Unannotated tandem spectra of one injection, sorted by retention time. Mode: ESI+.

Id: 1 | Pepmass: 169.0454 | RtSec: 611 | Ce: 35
127.9336 | 100,
145.9219 | 6
$$$$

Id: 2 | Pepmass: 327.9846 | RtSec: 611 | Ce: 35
182.9806 | 49,
214.0097 | 100,
215.0469 | 9,
231.8737 | 34,
233.1324 | 7,
269.1696 | 10,
271.1788 | 7,
281.1453 | 13,
282.0759 | 9,
283.2786 | 6,
298.9725 | 5,
300.0594 | 6,
309.3545 | 6,
310.0778 | 6
$$$$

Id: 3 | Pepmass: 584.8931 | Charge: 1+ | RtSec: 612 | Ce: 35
198.9996 | 12,
468.9976 | 15,
470.0136 | 22,
470.8912 | 24,
524.8445 | 17,
526.0740 | 18,
526.9451 | 32,
528.0410 | 27,
528.9642 | 22,
538.0226 | 45,
538.9895 | 100,
556.0208 | 10,
566.0229 | 14,
567.0167 | 35
$$$$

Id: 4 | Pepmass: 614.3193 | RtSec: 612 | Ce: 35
499.9676 | 5,
567.8871 | 100,
568.9781 | 10,
583.9935 | 4,
584.9197 | 25,
585.6209 | 24,
586.5097 | 4
$$$$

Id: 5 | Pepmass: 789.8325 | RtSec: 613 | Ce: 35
643.1004 | 70,
654.9028 | 59,
657.9055 | 36,
658.7192 | 57,
672.9648 | 57,
675.0537 | 90,
676.0104 | 92,
684.0635 | 21,
690.2052 | 51,
694.9997 | 100,
717.4222 | 24,
743.0213 | 21,
772.0827 | 43,
780.3043 | 31
$$$$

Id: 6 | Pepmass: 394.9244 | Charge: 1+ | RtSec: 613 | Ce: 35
282.0773 | 4,
337.1171 | 11,
350.1243 | 5,
354.8613 | 100,
368.9896 | 7,
372.1618 | 15,
372.8142 | 16,
375.1942 | 3,
377.2871 | 3,
377.9731 | 14
$$$$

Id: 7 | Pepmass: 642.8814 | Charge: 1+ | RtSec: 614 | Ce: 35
413.0078 | 7,
414.0328 | 4,
415.0848 | 4,
526.1278 | 26,
527.1094 | 70,
528.0048 | 100,
529.0191 | 81,
596.9152 | 4
$$$$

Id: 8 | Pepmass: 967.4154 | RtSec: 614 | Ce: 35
541.0756 | 23,
542.6125 | 27,
582.0358 | 32,
646.1810 | 63,
646.9838 | 36,
822.1515 | 19,
852.7188 | 73,
853.9099 | 51,
869.1156 | 35,
870.5438 | 50,
871.9187 | 49,
892.8073 | 36,
944.1382 | 100,
948.8132 | 21
$$$$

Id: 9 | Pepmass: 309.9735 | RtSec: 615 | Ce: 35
263.9795 | 4,
265.9896 | 4,
267.0000 | 3,
268.2837 | 11,
268.9781 | 100,
286.7989 | 16
$$$$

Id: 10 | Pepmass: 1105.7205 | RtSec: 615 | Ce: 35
870.9238 | 100,
873.0361 | 72,
877.0453 | 28,
990.8234 | 41
$$$$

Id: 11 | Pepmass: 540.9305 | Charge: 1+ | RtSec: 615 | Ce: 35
426.9359 | 100,
443.8425 | 4,
494.0241 | 6,
495.0639 | 29,
512.0906 | 5,
512.9858 | 13
$$$$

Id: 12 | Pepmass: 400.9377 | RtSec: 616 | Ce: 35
287.1241 | 22,
297.0082 | 3,
354.0239 | 4,
355.0211 | 100,
356.9311 | 9,
359.8349 | 24,
372.8311 | 66,
377.1905 | 7,
377.8191 | 7,
382.3822 | 6,
382.9867 | 16
$$$$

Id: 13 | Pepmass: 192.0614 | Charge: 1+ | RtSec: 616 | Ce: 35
56.9182 | 5,
84.0258 | 17,
144.9527 | 8,
149.1701 | 7,
150.0618 | 8,
150.8518 | 71,
156.1862 | 100,
159.9250 | 9,
162.9354 | 11,
163.9852 | 26,
164.9785 | 6,
168.8695 | 17,
174.0765 | 31,
176.9809 | 6
$$$$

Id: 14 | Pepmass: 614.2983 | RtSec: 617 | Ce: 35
567.8989 | 100,
568.9844 | 16,
584.1770 | 3,
584.8132 | 14,
585.5404 | 49,
587.0416 | 4
$$$$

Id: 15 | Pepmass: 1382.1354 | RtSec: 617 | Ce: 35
1223.6801 | 21,
1237.0573 | 62,
1268.5457 | 100,
1335.8542 | 83
$$$$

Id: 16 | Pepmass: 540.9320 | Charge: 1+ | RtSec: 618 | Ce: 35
423.8616 | 3,
424.9423 | 4,
427.0178 | 100,
444.8990 | 3,
495.0340 | 25,
496.0693 | 3,
512.9106 | 12,
522.9952 | 6
$$$$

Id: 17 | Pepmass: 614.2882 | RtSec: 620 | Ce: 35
500.1166 | 15,
556.9970 | 3,
567.9738 | 100,
568.8979 | 13,
584.3188 | 12,
585.4842 | 41,
586.4490 | 4,
591.0933 | 5,
595.6578 | 6
$$$$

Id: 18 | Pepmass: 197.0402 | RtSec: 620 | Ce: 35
104.9901 | 13,
118.9274 | 13,
139.1470 | 9,
150.9873 | 100,
153.0837 | 12,
154.8371 | 8,
155.9762 | 71,
161.1068 | 3,
168.9907 | 14,
174.0225 | 16,
176.1127 | 29,
178.9433 | 20,
184.9395 | 22
$$$$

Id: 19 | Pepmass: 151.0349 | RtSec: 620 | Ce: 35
109.9389 | 100,
127.9368 | 6
$$$$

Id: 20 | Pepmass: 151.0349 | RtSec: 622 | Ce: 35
109.9155 | 100,
127.8395 | 6
$$$$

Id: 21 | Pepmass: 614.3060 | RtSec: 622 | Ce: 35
428.1669 | 4,
498.0140 | 4,
501.2302 | 5,
518.7637 | 6,
567.9989 | 100,
569.1069 | 6,
570.0946 | 4,
584.4679 | 6,
585.2331 | 16,
586.5673 | 9,
591.1985 | 4,
597.6061 | 4,
598.4969 | 10,
602.7643 | 5
$$$$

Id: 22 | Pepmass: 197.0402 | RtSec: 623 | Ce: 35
104.8957 | 9,
118.9359 | 5,
139.0325 | 7,
141.0155 | 6,
150.9804 | 100,
152.9969 | 9,
154.8900 | 4,
155.8390 | 43,
169.0265 | 16,
173.8790 | 11,
176.1161 | 29,
179.0810 | 28,
185.0594 | 25,
186.0323 | 4
$$$$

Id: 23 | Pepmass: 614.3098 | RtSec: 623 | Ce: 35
385.2840 | 6,
386.2477 | 6,
462.8355 | 5,
483.8801 | 6,
497.9996 | 10,
499.8282 | 17,
501.0967 | 13,
568.0419 | 100,
568.6915 | 5,
577.4266 | 7,
582.8463 | 4,
585.3838 | 27,
591.4780 | 29,
600.1704 | 8
$$$$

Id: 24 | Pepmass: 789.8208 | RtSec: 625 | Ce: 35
383.4595 | 32,
442.4249 | 39,
486.3325 | 54,
539.0859 | 14,
611.4260 | 45,
613.1834 | 26,
653.4838 | 27,
674.1174 | 60,
709.6071 | 31,
743.0314 | 18,
753.2690 | 100,
766.3599 | 20,
768.3167 | 52,
772.2117 | 16
$$$$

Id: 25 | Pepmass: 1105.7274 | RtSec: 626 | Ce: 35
944.8600 | 10,
1075.3643 | 100,
1096.5691 | 79
$$$$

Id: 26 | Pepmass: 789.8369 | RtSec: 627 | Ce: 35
668.8156 | 8,
707.6619 | 58,
737.4478 | 30,
744.6120 | 57,
761.1000 | 9,
766.8495 | 100,
768.8403 | 80,
771.8329 | 41
$$$$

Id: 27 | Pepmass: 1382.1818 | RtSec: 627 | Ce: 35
1218.9172 | 100
$$$$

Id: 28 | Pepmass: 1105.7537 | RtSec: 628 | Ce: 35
737.6132 | 11,
794.1314 | 35,
994.6895 | 18,
1056.7974 | 100,
1093.9652 | 66
$$$$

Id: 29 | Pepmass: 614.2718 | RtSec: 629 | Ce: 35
383.3574 | 48,
467.2149 | 100,
499.4036 | 44,
522.7679 | 44,
527.1548 | 74,
564.7995 | 46,
568.2336 | 74,
573.1269 | 44,
583.5845 | 77,
591.0834 | 70,
594.3566 | 37,
595.9844 | 69,
598.5757 | 42,
599.6693 | 47
$$$$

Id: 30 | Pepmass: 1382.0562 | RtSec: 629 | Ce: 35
1363.9143 | 100
$$$$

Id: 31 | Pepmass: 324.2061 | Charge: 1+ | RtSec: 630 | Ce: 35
212.0618 | 4,
268.1778 | 100,
269.2481 | 95,
284.0492 | 6,
306.9640 | 4
$$$$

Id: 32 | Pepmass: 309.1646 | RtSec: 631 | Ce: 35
225.2053 | 23,
267.9079 | 3,
273.1596 | 27,
291.2029 | 100
$$$$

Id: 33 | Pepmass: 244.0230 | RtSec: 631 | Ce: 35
198.1618 | 3,
202.8537 | 100,
216.2695 | 5,
220.8449 | 19,
222.8819 | 6,
225.2184 | 8,
225.9432 | 29,
231.8716 | 7,
235.1854 | 9
$$$$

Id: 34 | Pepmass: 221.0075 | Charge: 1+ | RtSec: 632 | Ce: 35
84.0788 | 13,
122.9449 | 7,
130.0821 | 67,
133.1631 | 8,
150.8684 | 7,
163.1542 | 11,
165.0958 | 13,
175.1206 | 18,
177.1353 | 13,
179.9593 | 96,
192.0743 | 11,
192.9809 | 11,
197.9853 | 30,
203.1648 | 100
$$$$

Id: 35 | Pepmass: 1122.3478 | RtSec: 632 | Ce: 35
654.8188 | 5,
666.1116 | 6,
678.2337 | 11,
766.2074 | 17,
778.0822 | 15,
790.0793 | 8,
870.3237 | 5,
878.1857 | 26,
879.0400 | 19,
890.2246 | 44,
890.9176 | 8,
970.1251 | 7,
990.1655 | 100,
991.1301 | 16
$$$$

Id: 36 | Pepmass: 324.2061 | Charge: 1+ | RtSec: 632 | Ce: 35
212.0085 | 4,
268.2263 | 100,
269.2751 | 79,
283.8325 | 4,
306.9684 | 6
$$$$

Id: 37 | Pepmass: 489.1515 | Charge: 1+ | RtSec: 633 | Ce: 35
292.9847 | 12,
391.0229 | 100,
465.5655 | 4
$$$$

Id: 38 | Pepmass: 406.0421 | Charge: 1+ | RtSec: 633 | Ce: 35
156.0620 | 12,
305.9938 | 32,
308.0888 | 100,
326.0624 | 19,
344.0419 | 12,
359.8178 | 27,
364.9431 | 80,
375.1454 | 10,
382.3727 | 18,
384.2665 | 19,
385.0676 | 12,
385.8703 | 16,
388.1413 | 67,
403.4048 | 12
$$$$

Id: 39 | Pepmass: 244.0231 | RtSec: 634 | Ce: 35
184.8050 | 3,
200.0346 | 4,
202.9462 | 100,
220.9566 | 5,
222.9956 | 5,
225.2858 | 11,
226.1065 | 12,
235.0769 | 4
$$$$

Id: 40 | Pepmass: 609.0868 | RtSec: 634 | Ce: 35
413.1107 | 7,
463.0497 | 5,
511.0023 | 100,
524.7951 | 6
$$$$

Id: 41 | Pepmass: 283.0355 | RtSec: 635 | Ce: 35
147.1113 | 28,
185.0327 | 100,
214.8719 | 4,
266.1019 | 3
$$$$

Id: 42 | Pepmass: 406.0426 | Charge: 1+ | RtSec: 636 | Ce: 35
131.1030 | 12,
147.9373 | 11,
212.8814 | 35,
304.9794 | 10,
306.2984 | 20,
307.3804 | 11,
308.1112 | 100,
343.9164 | 44,
359.7739 | 16,
361.1037 | 13,
361.8988 | 17,
365.0633 | 31,
382.8034 | 18,
388.1802 | 28
$$$$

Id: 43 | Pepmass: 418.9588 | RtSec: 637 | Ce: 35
130.0876 | 18,
147.0210 | 100,
174.8105 | 12,
282.9910 | 4,
320.2898 | 7,
320.9880 | 55,
372.8063 | 8,
401.0577 | 7
$$$$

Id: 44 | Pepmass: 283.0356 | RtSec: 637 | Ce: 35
147.0961 | 21,
185.0025 | 100,
214.8972 | 30
$$$$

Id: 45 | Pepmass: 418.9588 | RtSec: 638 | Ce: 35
130.0674 | 20,
147.1335 | 100,
174.8500 | 12,
283.0418 | 5,
318.9934 | 3,
320.8967 | 56,
334.8451 | 3,
372.9234 | 13,
400.9765 | 9
$$$$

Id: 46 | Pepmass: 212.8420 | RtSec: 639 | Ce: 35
70.0150 | 13,
95.0511 | 11,
123.9011 | 9,
133.9602 | 14,
134.8875 | 18,
147.8353 | 14,
157.1795 | 11,
166.9592 | 100,
168.9657 | 42,
170.7936 | 29,
171.9119 | 25,
184.1816 | 42,
195.1426 | 70,
196.1612 | 28
$$$$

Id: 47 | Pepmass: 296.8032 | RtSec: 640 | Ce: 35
212.8014 | 100
$$$$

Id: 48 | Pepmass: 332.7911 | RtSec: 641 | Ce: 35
196.8360 | 47,
212.8319 | 100,
264.8159 | 9
$$$$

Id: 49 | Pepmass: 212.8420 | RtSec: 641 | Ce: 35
94.9935 | 59,
97.9676 | 42,
109.1450 | 27,
131.1329 | 24,
133.0138 | 15,
184.1263 | 48,
195.0524 | 100
$$$$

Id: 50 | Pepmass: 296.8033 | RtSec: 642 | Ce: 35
212.7896 | 100
$$$$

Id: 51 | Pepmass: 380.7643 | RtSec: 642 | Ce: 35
212.8840 | 13,
296.7834 | 100,
334.8919 | 7
$$$$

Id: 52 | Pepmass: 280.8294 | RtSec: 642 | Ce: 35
212.8338 | 100
$$$$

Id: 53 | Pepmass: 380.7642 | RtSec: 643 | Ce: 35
212.8838 | 10,
296.7863 | 100,
334.8971 | 3
$$$$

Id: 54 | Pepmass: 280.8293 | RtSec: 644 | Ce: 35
212.7960 | 100
$$$$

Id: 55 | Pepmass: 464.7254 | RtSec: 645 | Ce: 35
380.7812 | 100
$$$$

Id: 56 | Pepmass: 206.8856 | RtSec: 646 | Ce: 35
90.9488 | 20,
113.0272 | 31,
127.9758 | 15,
151.1200 | 75,
163.1367 | 16,
171.1899 | 9,
188.2310 | 10,
188.8963 | 100,
190.8150 | 15
$$$$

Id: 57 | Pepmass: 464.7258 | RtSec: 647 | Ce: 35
380.7490 | 100
$$$$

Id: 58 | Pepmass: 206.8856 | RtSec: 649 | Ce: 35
122.8295 | 100
$$$$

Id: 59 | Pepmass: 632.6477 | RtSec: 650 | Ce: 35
380.8409 | 8,
464.7169 | 30,
548.5864 | 100,
585.9327 | 3,
589.8915 | 4
$$$$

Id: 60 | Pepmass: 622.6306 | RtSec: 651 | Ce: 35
538.6802 | 100
$$$$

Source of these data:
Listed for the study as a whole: Petroselinum crispum, blank sample
Acquired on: LTQ-FT (Thermo Fisher Scientific)
Sample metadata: cultivar: Paramount; organism: Petroselinum crispum; tissue: root; treatment: cultivation shelf grown
Study: LC-MS analysis of parsley
Repository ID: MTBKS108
